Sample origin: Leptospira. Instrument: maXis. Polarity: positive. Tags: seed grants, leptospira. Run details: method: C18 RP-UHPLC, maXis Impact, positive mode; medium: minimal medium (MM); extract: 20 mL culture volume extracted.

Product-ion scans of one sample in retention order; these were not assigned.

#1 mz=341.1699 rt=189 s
strong (>30%): 89.057 103.036 133.082
medium (5-30%): 87.040 131.066 177.106
weak (<5%): 90.061 103.071 104.039 134.084 175.094 239.147 327.191

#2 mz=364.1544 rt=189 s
strong (>30%): 305.147 364.155
medium (5-30%): 306.151
weak (<5%): 83.046 111.040 307.149

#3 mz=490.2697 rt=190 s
strong (>30%): 89.057 111.040 129.051 133.082 177.107 327.193
medium (5-30%): 85.026 87.042 99.039 113.057 127.035 131.066 134.086 147.061 151.094 155.064 173.075 195.117 217.102 221.130 227.077 239.142 279.134 283.165 287.141 455.229 473.241 474.246

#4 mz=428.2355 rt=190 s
strong (>30%): 89.057 99.041 129.050 133.082 155.066 173.076
medium (5-30%): 83.046 87.042 111.041 113.056 117.051 143.067 174.080 177.107 217.101 411.208
weak (<5%): 69.031 90.062 95.047 101.055 112.044 131.067 134.085 156.068 175.091 261.125 367.183 412.211

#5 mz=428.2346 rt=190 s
strong (>30%): 89.057 99.041 111.040 129.051 133.082 155.066 173.076 217.101 411.209
medium (5-30%): 69.032 83.047 87.041 101.056 113.056 117.051 125.055 131.066 137.055 143.066 156.068 174.079 175.092 177.107 199.091 243.116 261.125 287.139 412.214

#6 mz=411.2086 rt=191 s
strong (>30%): 87.042 89.057 99.041 111.040 129.051 133.082 155.066 173.075 391.183
medium (5-30%): 69.031 83.047 95.046 113.056 117.051 125.056 131.065 137.056 151.094 175.092 177.107 195.116 199.091 217.101 243.118 261.126 287.141 409.192 411.207

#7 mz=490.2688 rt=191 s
strong (>30%): 227.078 245.087
medium (5-30%): 83.045 87.041 89.057 111.041 129.051 133.082 155.067 177.103 228.080 229.073 246.090 317.017 433.191 449.153 473.241 475.204
weak (<5%): 69.033 113.056 127.036 134.086 147.063 195.115 217.102 247.083 327.193 405.125

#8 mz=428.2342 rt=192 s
strong (>30%): 87.041 89.057 99.041 111.040 129.050 133.082 155.066 411.209
medium (5-30%): 69.031 83.046 107.067 113.056 125.056 131.066 137.055 151.091 173.075 175.091 177.107 195.117 199.090 217.100 243.115 261.125 287.140 305.149 367.185 412.210

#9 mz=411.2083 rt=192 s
strong (>30%): 87.041 89.057 99.040 111.041 129.051 133.082 155.066
medium (5-30%): 69.032 83.046 85.026 95.047 100.045 112.043 113.056 125.055 131.067 137.055 151.092 156.069 173.075 175.090 177.106 199.092 243.117 261.126 287.141 367.182 411.208

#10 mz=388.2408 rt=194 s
strong (>30%): 89.057 133.082 177.107
medium (5-30%): 134.085 371.216
weak (<5%): 87.041 90.060 107.067 178.111 221.132 239.142 283.166 327.191 372.219

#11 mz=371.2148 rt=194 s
strong (>30%): 89.056 133.082
medium (5-30%): 134.085 177.106
weak (<5%): 87.042 90.061 107.068

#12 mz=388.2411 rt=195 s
strong (>30%): 89.057 133.082
medium (5-30%): 177.107 371.215
weak (<5%): 87.041 90.060 107.067 134.085 221.131 327.190

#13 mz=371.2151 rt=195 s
strong (>30%): 89.056 133.082
medium (5-30%): 90.060 177.107
weak (<5%): 87.041 107.066 134.086

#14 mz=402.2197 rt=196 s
strong (>30%): 89.057 103.035 133.082
medium (5-30%): 87.041 131.066 147.061 163.092 175.092 177.107
weak (<5%): 103.071 104.040 134.084 191.086 207.116 219.116 235.110 349.171 385.196

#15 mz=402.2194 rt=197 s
strong (>30%): 89.057 103.036 133.081
medium (5-30%): 87.041 104.038 131.066 147.060 175.090 177.106 349.172
weak (<5%): 103.071 134.085 163.092 178.109 191.085 219.115 235.110 385.193

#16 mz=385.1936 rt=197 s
strong (>30%): 89.057 103.035 133.082
medium (5-30%): 87.042 177.107 371.217
weak (<5%): 90.059 103.071 104.040 131.066 134.086 147.060 163.091 175.092 283.169 327.195

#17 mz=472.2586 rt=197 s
strong (>30%): 89.056 99.041 111.040 129.051 133.081 155.065 173.075 177.106 217.100 261.124 455.233
medium (5-30%): 83.046 87.041 95.045 101.056 113.055 117.051 125.055 131.066 137.055 143.067 156.069 174.078 175.091 199.090 218.104 243.114 456.236

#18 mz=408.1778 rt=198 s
strong (>30%): 349.171 408.179
medium (5-30%): 69.030 87.042 111.039 133.082 350.178
weak (<5%): 83.046 89.057 99.040 129.047 259.105 261.124 405.197 406.197

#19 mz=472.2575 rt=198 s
strong (>30%): 87.041 89.056 99.040 111.040 133.081 155.065 261.125 455.232
medium (5-30%): 69.031 83.046 125.055 129.050 131.066 134.085 137.055 151.091 173.075 175.091 177.106 195.116 199.090 217.100 243.114 287.139 305.149 367.184 411.206 456.235

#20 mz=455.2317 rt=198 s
strong (>30%): 87.041 89.056 99.040 111.040 125.055 133.081 155.065
medium (5-30%): 69.031 83.046 95.045 113.056 129.050 131.065 134.085 137.054 151.092 156.068 173.076 175.090 177.106 195.116 199.090 217.100 243.114 261.125 287.139 305.148 455.231

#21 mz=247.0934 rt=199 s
strong (>30%): 118.997 126.040 139.047 145.012 163.022 181.032 207.047 225.081
medium (5-30%): 69.032 100.987 113.032 125.032 131.031 135.046 137.008 144.038 147.043 148.053 152.055 153.045 161.007 166.052 181.054 189.037 190.061 203.068 233.062 247.094

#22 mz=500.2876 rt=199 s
strong (>30%): 89.057 133.081 155.066 455.232 479.187 500.288
medium (5-30%): 87.042 99.040 111.042 125.054 129.051 151.092 173.076 175.090 177.107 193.059 195.052 199.092 217.100 219.074 243.115 261.120 287.137 305.150 411.208 456.235 497.174 497.235

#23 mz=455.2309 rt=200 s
strong (>30%): 87.041 89.056 99.040 111.040 125.055 133.081 155.065
medium (5-30%): 69.031 83.046 95.045 107.066 113.054 129.050 131.065 134.085 137.055 151.091 173.075 175.091 177.106 195.116 199.089 243.115 261.125 287.139 305.148 453.194 455.230

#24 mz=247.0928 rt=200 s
strong (>30%): 100.987 118.998 126.039 139.046 145.013 163.022 181.032 189.036 190.061 203.068 207.046 225.080 233.062
medium (5-30%): 113.031 117.036 125.031 131.031 135.044 137.006 142.995 144.038 153.045 166.052 168.047 181.055 205.032 208.050 212.074

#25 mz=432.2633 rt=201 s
strong (>30%): 89.056 133.081 177.106
medium (5-30%): 134.085 221.130 415.238
weak (<5%): 87.041 90.060 131.065 178.109 283.165 327.190 371.214 416.241

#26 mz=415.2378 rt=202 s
strong (>30%): 89.056 133.081
medium (5-30%): 87.040 90.060 134.085 177.106
weak (<5%): 107.066 159.061 202.100 216.115

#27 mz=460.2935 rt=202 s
strong (>30%): 89.056 133.081 177.105
medium (5-30%): 99.039 134.086 161.036 221.130 327.192 415.238 416.239 460.291
weak (<5%): 131.062 143.066 195.054 371.218 417.195

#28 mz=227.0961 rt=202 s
strong (>30%): 100.988 118.998 139.047 145.012 161.059 163.022 181.032 183.072 189.037 207.046
medium (5-30%): 98.971 113.032 126.041 136.925 136.947 137.007 142.995 148.052 152.054 164.026 174.066 179.016 187.021 205.084 208.047 221.063 225.056 227.096

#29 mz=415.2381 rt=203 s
strong (>30%): 89.056 133.081 202.100
medium (5-30%): 87.040 99.039 123.112 134.085 145.044 177.107 216.116
weak (<5%): 81.067 84.077 90.058 102.087 107.067 115.034 131.066 159.059 162.072 203.103 228.115

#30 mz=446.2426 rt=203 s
strong (>30%): 89.056 103.035 133.081
medium (5-30%): 87.041 104.038 131.066 147.060 163.090 175.091 177.105 191.085 393.195 429.216
weak (<5%): 90.059 103.072 121.082 134.084 207.117 219.113 221.132 235.109

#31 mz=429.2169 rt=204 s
strong (>30%): 89.056 133.081
medium (5-30%): 87.041 103.036 177.106 415.239
weak (<5%): 90.061 104.039 107.066 131.065 134.085 175.092 221.132 371.216

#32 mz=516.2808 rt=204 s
strong (>30%): 89.056 99.040 111.040 133.081 155.065 177.106 261.124 499.255
medium (5-30%): 69.031 83.046 87.041 125.055 129.050 131.065 134.085 137.055 151.092 156.068 173.075 175.090 195.116 199.090 217.100 243.114 287.138 305.148 455.231 500.259

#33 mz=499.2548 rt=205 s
strong (>30%): 87.041 89.056 99.040 111.040 133.081 155.065
medium (5-30%): 69.031 83.046 95.046 113.055 125.055 129.050 131.065 134.084 137.055 151.090 156.068 173.075 175.091 177.106 195.115 199.089 243.113 261.124 269.106 287.139 305.149 499.255

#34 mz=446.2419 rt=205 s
strong (>30%): 89.056 103.035 133.081
medium (5-30%): 87.041 104.039 131.065 147.059 175.087 177.105 393.198 429.219
weak (<5%): 88.045 103.073 119.065 121.080 134.085 163.090 191.086 207.118 221.134 444.201

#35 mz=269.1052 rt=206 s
strong (>30%): 126.040 139.047 145.012 161.060 163.022 181.032 189.036 207.047 225.080 233.061 247.092 251.072 269.106
medium (5-30%): 100.987 113.032 118.997 125.032 135.044 138.039 147.045 148.052 152.053 160.051 166.051 181.056 190.060 203.069 212.073

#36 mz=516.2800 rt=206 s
strong (>30%): 87.041 89.056 99.040 111.040 133.081 155.065 499.254
medium (5-30%): 69.031 83.046 125.055 129.050 131.065 134.084 137.055 151.091 173.075 175.090 177.106 195.116 199.089 243.114 261.123 269.105 287.138 305.148 349.172 455.229 500.258

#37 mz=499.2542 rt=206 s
strong (>30%): 87.041 89.056 99.040 111.040 133.081 155.065
medium (5-30%): 69.031 83.046 113.055 125.055 129.050 131.065 134.084 137.054 151.091 156.068 173.075 175.090 177.106 195.115 199.089 243.115 249.108 261.124 287.137 305.148 497.215 499.253

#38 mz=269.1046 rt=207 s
strong (>30%): 100.987 118.997 126.039 139.046 145.012 148.052 161.059 163.022 166.050 181.032 189.036 190.061 203.067 207.047 225.079 233.061 247.093 251.071 269.105
medium (5-30%): 69.030 113.030 117.035 125.032 137.006 147.044 152.054 153.044 181.055

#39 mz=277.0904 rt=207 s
strong (>30%): 176.978 178.993 205.008 249.032
medium (5-30%): 99.039 116.958 132.954 133.017 134.966 142.947 146.023 146.968 147.033 150.964 158.969 160.982 162.986 167.031 177.989 180.991 202.993 207.009 222.014 223.015 247.017 250.029 263.009 275.044

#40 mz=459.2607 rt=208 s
strong (>30%): 89.056 133.081
medium (5-30%): 87.041 90.059 134.084 177.106
weak (<5%): 107.065 131.065 178.108 221.130

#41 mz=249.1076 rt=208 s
strong (>30%): 145.012 161.059 163.022 181.032 183.071 189.037 205.083 207.046 227.095 233.060 249.106
medium (5-30%): 100.986 118.996 126.039 137.006 139.047 148.051 152.055 161.007 174.065 196.080 208.051 225.055
weak (<5%): 113.032 142.996 205.031 218.091 231.042

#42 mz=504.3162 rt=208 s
strong (>30%): 89.056 133.081 177.105 459.261 504.316
medium (5-30%): 131.065 134.084 143.064 175.092 178.110 195.056 221.129 249.108 327.185 415.233 460.263
weak (<5%): 87.038 90.061 99.041 129.051 161.040 193.059 239.140 257.094 283.165 371.222 483.216 501.215

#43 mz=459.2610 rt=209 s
strong (>30%): 89.056 133.081
medium (5-30%): 87.040 90.059 134.084 177.105
weak (<5%): 131.066 175.090

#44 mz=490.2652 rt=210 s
strong (>30%): 89.056 103.035 133.081
medium (5-30%): 87.041 104.038 131.066 147.060 163.090 175.090 177.106 191.085 235.109 437.217 473.239
weak (<5%): 90.060 103.071 119.066 121.081 134.085 207.115 219.115 221.130 474.241

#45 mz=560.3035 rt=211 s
strong (>30%): 89.056 111.040 133.081 155.065 177.105 543.278
medium (5-30%): 83.046 87.040 99.040 125.055 129.050 131.065 134.084 137.054 151.091 173.074 175.090 195.115 199.089 217.099 243.113 261.123 287.138 305.148 349.172 499.254 544.281 560.304

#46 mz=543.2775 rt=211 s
strong (>30%): 87.041 89.056 99.040 111.039 133.081 155.064
medium (5-30%): 69.031 83.046 125.055 129.049 131.065 134.084 137.055 151.091 156.068 173.074 175.089 177.105 195.115 199.089 217.098 239.140 243.113 261.123 287.138 291.117 305.148 543.277

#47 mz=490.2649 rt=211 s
strong (>30%): 87.041 89.056 103.035 133.080
medium (5-30%): 121.080 131.065 134.084 147.058 163.091 175.090 177.105 191.084 207.114 221.129 437.214 473.237
weak (<5%): 103.069 104.037 107.067 117.085 195.114 208.121 219.113 235.108 291.119 474.248

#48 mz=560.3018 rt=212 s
strong (>30%): 89.056 111.039 133.080 155.064 177.105 543.276
medium (5-30%): 83.045 87.040 99.040 125.054 129.049 131.065 134.084 137.054 151.090 173.074 175.089 195.114 199.088 239.139 243.113 261.122 287.137 291.115 305.146 349.171 499.252 544.279

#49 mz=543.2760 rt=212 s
strong (>30%): 87.040 89.056 99.040 111.039 133.080 155.064
medium (5-30%): 83.045 125.055 129.049 131.065 134.084 137.054 151.090 156.067 173.074 175.089 177.105 195.115 199.088 239.139 243.113 261.123 271.120 287.137 305.147 331.161 541.237 543.275

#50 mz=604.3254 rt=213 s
strong (>30%): 89.056 133.080 177.105 587.301
medium (5-30%): 87.039 99.039 100.108 111.040 125.054 129.049 131.065 134.084 155.064 173.074 175.088 217.099 221.130 261.121 287.135 305.148 557.201 588.301 604.324
weak (<5%): 113.054 137.056 178.109 291.115 559.199

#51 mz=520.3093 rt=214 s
strong (>30%): 89.056 133.080 177.105
medium (5-30%): 87.040 134.084 221.129 503.284
weak (<5%): 90.059 131.065 175.090 178.108 265.154 271.120 459.260 504.287 520.309
